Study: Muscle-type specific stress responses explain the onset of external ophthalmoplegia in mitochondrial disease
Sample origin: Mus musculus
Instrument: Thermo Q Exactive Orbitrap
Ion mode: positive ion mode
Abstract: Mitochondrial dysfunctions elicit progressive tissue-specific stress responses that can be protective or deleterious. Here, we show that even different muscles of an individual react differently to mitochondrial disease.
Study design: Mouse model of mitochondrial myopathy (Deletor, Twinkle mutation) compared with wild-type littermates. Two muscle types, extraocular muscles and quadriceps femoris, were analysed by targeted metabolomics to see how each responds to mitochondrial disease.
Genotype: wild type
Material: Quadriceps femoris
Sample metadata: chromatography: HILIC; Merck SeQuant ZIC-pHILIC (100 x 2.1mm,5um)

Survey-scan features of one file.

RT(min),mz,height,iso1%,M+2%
3.80,446.846,1.3e5,-,-
3.80,159.065,1.3e5,-,-
3.80,113.107,1.3e5,-,-
3.80,159.014,1.1e5,-,-
3.80,455.229,9.6e4,-,-
3.80,248.113,9.3e4,-,-
3.82,224.128,1.3e6,-,-
3.82,59.061,8.1e5,-,-
3.82,168.066,5.3e5,-,-
3.82,140.082,3.2e5,-,-
3.82,123.052,2.2e5,-,-
3.82,212.033,1.9e5,-,-
3.82,205.144,1.3e5,-,-
3.82,228.196,1.2e5,-,-
3.84,124.039,2.9e5,-,-
3.84,196.097,1.9e5,-,-
3.84,169.949,1.2e5,-,-
3.86,116.071,1.5e6,6,-
3.86,231.080,5.7e5,-,-
3.86,178.045,2.7e5,-,-
3.86,247.129,2.3e5,-,-
3.86,143.082,1.9e5,-,-
3.86,228.232,1.6e5,-,-
3.88,244.154,9.6e5,16,-
3.88,88.076,5.0e5,-,-
3.88,174.113,3.1e5,-,-
3.88,139.073,2.7e5,-,-
3.88,178.053,1.3e5,-,-
3.88,171.099,1.3e5,-,-
3.88,139.076,1.3e5,-,-
3.88,107.090,9.5e4,-,-
3.90,129.079,3.2e5,-,-
3.90,156.102,3.1e5,-,-
3.90,208.939,2.4e5,-,-
3.90,144.066,2.4e5,-,-
3.90,252.109,2.1e5,-,-
3.90,164.038,2.0e5,-,-
3.90,203.223,1.9e5,-,-
3.90,138.055,1.9e5,-,-
3.90,109.032,1.7e5,-,-
3.90,151.062,1.7e5,-,-
3.90,208.002,1.4e5,-,-
3.90,229.984,1.2e5,-,-
3.90,221.055,1.1e5,-,-
3.90,200.165,9.9e4,-,-
3.90,302.150,9.4e4,-,-
3.90,174.998,9.2e4,-,-
3.92,249.145,1.9e6,11,-
3.92,142.086,6.7e5,9,-
3.92,160.097,5.5e5,10,-
3.92,178.107,5.5e5,-,-
3.92,266.139,5.1e5,15,-
3.92,217.108,2.3e5,-,-
3.92,199.073,1.1e5,-,-
3.92,246.145,1.1e5,-,-
3.93,121.051,3.2e5,-,-
3.93,275.914,1.1e5,-,-
3.95,169.061,1.7e6,7,-
3.95,211.119,1.0e6,10,-
3.95,130.123,7.9e5,7,-
3.95,349.223,3.7e5,25,-
3.95,162.076,2.1e5,-,-
3.95,202.190,1.8e5,-,-
3.95,201.011,1.7e5,-,-
3.95,112.087,1.6e5,-,-
3.95,162.113,1.5e5,-,-
3.95,260.161,1.1e5,-,-
3.97,181.053,5.3e5,-,-
3.97,162.058,1.6e5,-,-
3.99,320.243,4.6e5,-,-
4.01,106.972,1.9e6,-,-
4.01,144.138,1.8e6,-,-
4.01,190.107,5.4e5,-,-
4.01,486.865,2.2e5,-,-
4.01,203.035,1.9e5,-,-
4.01,212.103,1.6e5,-,-
4.01,304.300,1.3e5,-,-
4.01,71.049,1.3e5,-,-
4.01,170.950,1.1e5,-,-
4.01,117.055,1.0e5,-,-
4.01,233.087,1.0e5,-,-
4.03,283.140,2.2e6,13,-
4.03,102.055,1.2e5,-,-
4.03,206.081,1.1e5,-,-
4.05,217.118,1.3e5,-,-
4.07,158.154,1.1e6,-,-
4.07,234.159,3.3e5,-,-
4.07,113.071,1.8e5,-,-
4.07,259.173,9.2e4,-,-
4.13,106.972,1.8e6,-,-
4.13,69.045,1.3e6,-,-
4.13,233.152,1.8e5,-,-
4.13,85.028,1.8e5,-,-
4.13,58.065,1.6e5,-,-
4.13,273.046,1.4e5,-,-
4.13,254.137,9.3e4,-,-
4.15,74.071,2.4e5,-,-
4.15,445.078,9.6e4,-,-
4.17,173.081,2.4e5,-,-
4.19,82.053,2.0e6,-,-
4.19,74.060,3.8e5,-,-
4.19,423.096,3.0e5,16,-
4.19,75.055,2.3e5,-,-
4.19,172.097,1.6e5,-,-
4.19,150.078,1.2e5,-,-
4.21,401.114,8.5e5,17,-
4.21,110.060,4.1e5,-,-
4.21,128.949,2.4e5,-,-
4.21,72.044,1.1e5,-,-
4.21,214.099,9.2e4,-,-
4.23,210.170,1.1e5,-,-
4.25,311.127,1.6e5,-,-
4.25,151.061,9.9e4,-,-
4.25,333.109,9.8e4,-,-
4.27,122.081,3.8e5,-,-
4.27,134.060,3.0e5,-,-
4.27,220.105,2.0e5,-,-
4.27,257.981,1.1e5,-,-
4.29,139.048,2.8e5,-,-
4.29,381.085,1.3e5,-,-
4.29,221.116,1.3e5,-,-
4.29,183.102,1.2e5,-,-
4.31,82.053,1.7e6,-,-
4.31,264.082,1.2e6,-,-
4.31,304.074,4.7e5,-,-
4.31,117.066,3.6e5,-,-
4.31,100.039,3.6e5,-,-
4.31,370.046,2.2e5,-,-
4.31,89.071,1.5e5,-,-
4.31,186.112,1.5e5,-,-
4.31,149.023,1.4e5,-,-
4.31,287.117,1.4e5,-,-
4.31,416.212,1.3e5,-,-
4.31,191.049,1.2e5,-,-
4.31,205.118,1.1e5,-,-
4.31,326.056,1.0e5,-,-
4.31,212.118,9.6e4,-,-
4.33,376.223,1.8e5,-,-
4.33,286.064,1.7e5,-,-
4.33,336.986,1.7e5,-,-
4.33,464.958,1.4e5,-,-
4.33,172.170,9.6e4,-,-
4.33,432.046,9.2e4,-,-
4.35,104.071,1.5e6,-,-
4.35,105.042,8.1e5,-,-
4.35,120.066,1.3e5,-,-
4.35,88.022,1.1e5,-,-
4.37,202.107,2.1e6,11,-
4.37,184.097,1.2e6,10,-
4.37,196.064,3.0e5,-,-
4.37,169.047,2.3e5,-,-
4.37,175.108,2.2e5,-,-
4.37,220.107,2.1e5,-,-
4.37,265.085,1.4e5,-,-
4.37,246.115,1.4e5,-,-
4.37,148.074,1.4e5,-,-
4.37,240.028,1.3e5,-,-
4.37,275.110,1.1e5,-,-
4.37,216.067,9.5e4,-,-
4.38,213.011,2.3e6,6,-
4.38,234.077,1.4e6,-,-
4.38,134.027,1.2e6,4,-
4.38,231.022,1.2e6,7,-
4.38,160.133,1.1e6,9,-
4.38,191.029,8.9e5,8,-
4.38,194.085,7.5e5,-,-
4.38,69.045,6.2e5,-,-
4.38,230.139,5.4e5,-,-
4.38,222.122,2.7e5,-,-
4.38,156.999,2.1e5,-,-
4.38,358.994,1.9e5,-,-
4.38,359.069,1.7e5,-,-
4.40,296.993,7.6e5,8,-
4.40,253.004,5.8e5,-,-
4.40,318.975,4.6e5,13,-
4.40,129.055,3.6e5,-,-
4.40,236.073,1.1e5,-,-
4.40,283.103,1.0e5,-,-
4.40,337.087,9.6e4,-,-
4.42,359.104,3.4e5,13,-
4.42,380.976,3.0e5,-,-
4.42,275.011,1.9e5,-,-
4.42,182.081,1.6e5,-,-
4.42,253.128,1.0e5,-,-
4.44,276.181,1.6e6,14,-
4.44,213.099,5.1e5,-,-
4.44,402.958,1.8e5,-,-
4.44,235.080,1.1e5,-,-
4.46,86.096,1.2e6,7,-
4.46,145.142,1.2e6,5,-
4.46,295.140,8.5e5,14,-
4.46,162.113,2.3e5,-,-
4.46,209.154,1.4e5,-,-
4.46,193.134,1.4e5,-,-
4.46,335.208,1.2e5,-,-
4.46,216.022,1.1e5,-,-
4.48,104.071,1.3e6,-,-
4.48,132.077,2.5e5,-,-
4.48,281.295,1.2e5,-,-
4.48,279.145,9.9e4,-,-
4.52,379.234,1.4e5,-,-
4.54,82.053,2.0e6,-,-
4.54,276.269,3.8e5,-,-
4.54,323.121,2.1e5,-,-
4.54,240.142,1.7e5,-,-
4.54,176.030,1.6e5,-,-
4.54,182.048,1.0e5,-,-
4.56,329.005,1.7e5,-,-
4.58,301.140,1.7e6,-,-
4.58,82.053,1.4e6,-,-
4.58,132.066,5.3e5,-,-
4.58,255.145,5.1e5,-,-
4.58,269.101,2.2e5,-,-
4.58,257.113,1.9e5,-,-
4.58,196.947,1.4e5,-,-
4.58,143.070,1.0e5,-,-
4.60,258.170,1.7e6,15,-
4.60,144.066,2.6e5,-,-
4.62,139.074,2.0e5,-,-
4.64,156.954,1.4e5,-,-
4.66,104.071,2.0e6,-,-
4.66,106.972,1.6e6,-,-
4.66,207.113,3.0e5,-,-
4.66,139.073,2.9e5,-,-
4.66,99.055,2.7e5,-,-
4.66,112.039,2.6e5,-,-
4.66,302.143,2.5e5,12,-
4.66,70.065,1.9e5,-,-
4.66,167.107,1.0e5,-,-
4.68,128.949,2.8e5,-,-
4.72,124.112,1.4e6,-,-
4.72,317.100,1.0e6,13,-
4.72,187.058,8.3e5,-,-
4.72,165.076,7.5e5,9,-
4.72,339.082,6.6e5,11,-
4.72,72.081,3.9e5,-,-
4.72,173.129,3.2e5,-,-
4.72,149.092,2.7e5,-,-
4.72,128.948,2.4e5,-,-
4.72,165.095,2.4e5,-,-
4.72,147.065,2.0e5,-,-
4.72,70.065,1.6e5,-,-
4.72,178.053,9.4e4,-,-
4.76,182.102,9.6e5,-,-
4.76,119.070,9.9e4,-,-
4.78,139.050,2.3e6,8,-
4.78,171.077,2.1e6,7,-
4.78,124.112,1.4e6,11,-
4.78,184.170,3.9e5,18,-
4.78,111.055,1.1e5,-,-
4.78,192.138,1.0e5,-,-
4.80,186.149,1.1e5,-,-
4.83,342.239,1.1e6,-,-
4.83,139.042,8.0e5,-,-
4.83,327.008,2.1e5,-,-
4.83,126.066,1.8e5,-,-
4.83,160.062,1.2e5,-,-
4.83,155.082,1.1e5,-,-
4.83,211.997,1.0e5,-,-
4.83,173.081,9.9e4,-,-
4.83,161.024,9.7e4,-,-
4.83,200.165,9.7e4,-,-
4.85,269.124,4.7e5,-,-
4.85,72.081,3.8e5,-,-
4.85,243.117,3.0e5,-,-
4.85,472.175,2.0e5,-,-
4.85,216.232,1.8e5,-,-
4.85,126.055,1.0e5,-,-
4.85,494.157,1.0e5,-,-
4.87,137.059,5.4e5,-,-
4.87,136.058,2.4e5,-,-
4.87,119.035,9.9e4,-,-
4.91,104.071,1.6e6,-,-
4.91,96.044,3.7e5,-,-
4.91,67.029,1.4e5,-,-
4.91,376.212,1.0e5,-,-
4.93,128.950,2.3e5,-,-
4.93,137.068,9.9e4,-,-
4.95,70.065,3.0e5,-,-
4.95,128.959,2.5e5,-,-
4.95,147.121,1.9e5,-,-
4.95,138.055,1.1e5,-,-
4.97,115.087,1.0e5,-,-
4.99,72.081,4.8e5,-,-
4.99,343.242,2.1e5,-,-
4.99,214.051,1.6e5,-,-
4.99,249.120,1.2e5,-,-
5.01,192.069,7.6e5,8,-
5.01,111.092,3.2e5,-,-
5.01,114.033,3.1e5,-,-
5.01,174.058,1.8e5,-,-
5.01,206.040,1.7e5,-,-
5.01,236.033,1.6e5,-,-
5.01,198.185,1.6e5,-,-
5.03,114.061,1.2e6,-,-
5.05,306.264,1.7e5,-,-
5.05,234.133,1.7e5,-,-
5.07,326.254,1.7e5,-,-
5.09,106.972,1.8e6,-,-
5.09,81.045,1.3e6,-,-
5.09,100.076,1.0e6,-,-
5.09,132.102,5.6e5,-,-
5.09,303.987,5.3e5,-,-
5.09,198.023,5.1e5,-,-
5.09,229.133,4.1e5,-,-
5.09,58.065,3.9e5,-,-
5.09,78.956,2.5e5,-,-
5.09,124.087,1.6e5,-,-
5.09,91.687,1.4e5,-,-
5.09,189.011,1.4e5,-,-
5.11,144.175,2.1e6,-,-
5.11,56.013,2.0e5,-,-
5.11,291.129,1.9e5,-,-
5.11,60.081,1.8e5,-,-
5.13,242.012,1.3e6,-,-
5.13,114.033,8.2e5,-,-
5.13,229.245,5.4e5,-,-
5.13,369.958,2.2e5,-,-
5.13,59.073,1.9e5,-,-
5.13,228.786,1.9e5,-,-
5.13,155.093,1.7e5,-,-
5.13,55.018,1.7e5,-,-
5.15,114.063,2.5e6,-,-
5.15,229.145,2.0e6,-,-
5.15,249.107,1.8e6,11,-
5.15,228.122,1.4e6,-,-
5.15,86.071,1.2e6,-,-
5.15,229.139,7.4e5,-,-
5.15,229.173,5.7e5,-,-
5.15,293.071,5.0e5,-,-
5.15,229.249,4.9e5,-,-
5.15,199.057,4.6e5,-,-
5.15,325.995,4.5e5,-,-
5.15,114.054,4.3e5,-,-
5.15,114.077,4.2e5,-,-
5.15,347.977,3.8e5,-,-
5.15,177.075,3.2e5,-,-
5.15,325.154,3.1e5,-,-
5.15,125.083,2.3e5,-,-
5.15,352.198,1.8e5,-,-
5.17,263.994,1.3e6,-,-
5.17,271.089,9.7e5,-,-
5.17,137.052,8.5e5,-,-
5.17,59.073,2.8e5,-,-
5.17,145.178,2.8e5,-,-
5.17,218.211,2.4e5,-,-
5.17,256.059,2.3e5,-,-
5.17,229.526,2.1e5,-,-
5.18,114.069,2.3e6,-,-
5.18,72.081,7.8e5,-,-
5.18,251.137,7.1e5,-,-
5.18,70.065,6.3e5,-,-
5.18,57.288,4.4e5,-,-
5.18,137.045,2.7e5,-,-
5.18,59.072,2.1e5,-,-
5.18,90.091,1.7e5,-,-
5.20,142.086,4.1e5,-,-
5.20,115.073,4.0e5,-,-
5.20,318.191,3.4e5,-,-
5.20,114.075,3.1e5,-,-
5.20,232.162,2.9e5,-,-
5.20,58.064,2.5e5,-,-
5.20,345.091,2.4e5,-,-
5.24,114.063,1.8e6,-,-
5.24,60.045,3.7e5,-,-
5.24,114.080,3.4e5,-,-
5.24,95.024,2.0e5,-,-
5.24,323.109,1.9e5,-,-
5.26,255.144,1.8e5,-,-
5.26,115.050,1.6e5,-,-
5.26,229.114,1.1e5,-,-
5.28,152.022,1.3e5,-,-
5.30,166.073,8.1e5,-,-
5.30,229.136,3.7e5,-,-
5.32,166.078,2.9e5,-,-
5.32,242.007,2.3e5,-,-
5.32,215.125,1.6e5,-,-
5.32,232.154,1.3e5,-,-
5.32,352.198,1.3e5,-,-
5.32,199.181,1.1e5,-,-
5.32,402.882,1.1e5,-,-
5.34,141.066,6.9e5,-,-
5.34,162.076,6.2e5,-,-
5.34,360.195,6.1e5,25,-
5.34,276.181,3.4e5,-,-
5.34,132.077,2.2e5,-,-
5.34,232.129,1.3e5,-,-
5.34,143.082,1.2e5,-,-
5.34,102.055,1.0e5,-,-
5.34,127.050,9.3e4,-,-
5.36,130.086,9.6e5,8,-
5.36,103.054,4.4e5,-,-
5.36,86.060,3.7e5,-,-
5.36,229.250,2.3e5,-,-
5.36,166.029,1.6e5,-,-
5.36,196.170,1.2e5,-,-
5.36,483.979,1.2e5,-,-
5.36,313.176,1.1e5,-,-
5.38,166.079,6.2e5,-,-
5.38,286.140,3.2e5,-,-
